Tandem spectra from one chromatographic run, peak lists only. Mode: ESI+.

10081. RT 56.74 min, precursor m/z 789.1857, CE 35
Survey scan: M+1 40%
230.9326 14%
255.0830 13%
271.2248 5%
273.1560 5%
339.0505 4%
357.1256 4%
377.1569 24%
395.1003 100%
425.2531 7%
541.1572 20%
607.2603 15%
625.1147 7%
685.3439 18%
703.1132 9%
727.2612 30%
753.3006 41%
770.9694 26%
771.7061 7%

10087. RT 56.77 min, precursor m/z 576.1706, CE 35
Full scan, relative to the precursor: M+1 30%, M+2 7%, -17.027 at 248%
255.1949 3%
359.0632 4%
395.0364 100%
557.4772 3%
558.4763 8%

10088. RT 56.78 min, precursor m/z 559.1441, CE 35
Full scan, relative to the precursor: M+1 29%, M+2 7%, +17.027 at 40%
272.2620 13%
311.2914 12%
332.3456 7%
379.4115 15%
394.3869 9%
395.2749 33%
397.2372 12%
456.1222 11%
473.2094 9%
487.4424 14%
499.2510 7%
501.4367 9%
515.1229 13%
523.3496 15%
537.2833 9%
540.2098 19%
541.2941 100%
542.2506 57%

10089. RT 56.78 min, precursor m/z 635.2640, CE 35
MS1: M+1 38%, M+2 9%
301.2050 4%
437.2053 3%
467.1715 16%
493.3611 2%
590.5098 12%
591.3144 60%
599.5212 2%
616.3755 19%
617.2950 100%

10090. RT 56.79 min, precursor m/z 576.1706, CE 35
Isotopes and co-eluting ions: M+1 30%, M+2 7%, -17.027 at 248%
272.8233 3%
296.7978 4%
359.0516 5%
395.0638 100%
396.1993 13%
486.0549 3%
532.4283 3%
541.3203 3%
558.4161 14%
559.3770 9%
560.7419 3%
567.6713 3%

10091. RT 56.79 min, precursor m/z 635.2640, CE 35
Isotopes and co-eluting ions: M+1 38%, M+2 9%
301.1632 3%
437.3071 2%
467.2620 12%
468.3121 4%
493.3083 2%
591.2970 62%
592.3289 17%
599.2902 2%
617.3196 100%
618.3035 28%

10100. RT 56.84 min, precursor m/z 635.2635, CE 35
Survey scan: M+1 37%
301.2914 3%
437.2738 2%
451.2682 2%
467.3616 14%
493.2023 3%
590.4326 10%
591.2845 62%
599.4527 3%
616.4827 23%
617.3162 100%

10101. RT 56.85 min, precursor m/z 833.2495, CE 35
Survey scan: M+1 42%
271.0886 60%
433.0963 9%
475.3359 2%
519.1492 100%
585.3018 5%

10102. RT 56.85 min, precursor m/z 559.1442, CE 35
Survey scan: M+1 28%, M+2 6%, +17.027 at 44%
323.2136 20%
335.1302 19%
341.2348 21%
378.8803 20%
395.2160 36%
437.4064 23%
478.4278 25%
487.5186 33%
499.1526 18%
511.2073 23%
515.6800 35%
523.2539 37%
530.2595 22%
531.3475 18%
532.3403 25%
541.3707 100%
542.4212 55%
551.4417 18%

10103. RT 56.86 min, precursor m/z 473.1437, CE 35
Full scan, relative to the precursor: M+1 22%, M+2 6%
147.0237 75%
170.9662 3%
225.1544 4%
308.2161 8%
308.9915 100%
387.2542 6%
392.0203 3%
405.1668 11%
408.3271 4%
427.2029 6%
429.2770 9%
436.2896 4%
444.0872 3%
445.3296 6%
451.9771 5%
454.1665 21%
455.1985 42%
463.2409 4%

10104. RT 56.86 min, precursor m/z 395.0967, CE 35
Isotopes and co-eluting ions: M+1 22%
118.9872 5%
126.9450 3%
146.9507 100%
147.9780 14%
164.9808 4%
231.0588 2%
291.1066 10%
292.1905 3%
377.1458 11%
378.2470 4%

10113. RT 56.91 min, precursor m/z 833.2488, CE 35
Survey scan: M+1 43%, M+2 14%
271.0959 66%
433.1810 8%
475.1707 3%
519.1175 100%
585.3770 4%

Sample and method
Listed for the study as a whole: Petroselinum crispum, blank sample
Acquired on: LTQ-FT (Thermo Fisher Scientific)
Sample: cultivar: Paramount; tissue: shoot; treatment: cultivation shelf grown, 15N labeled; organism: Petroselinum crispum
Title: LC-MS analysis of parsley
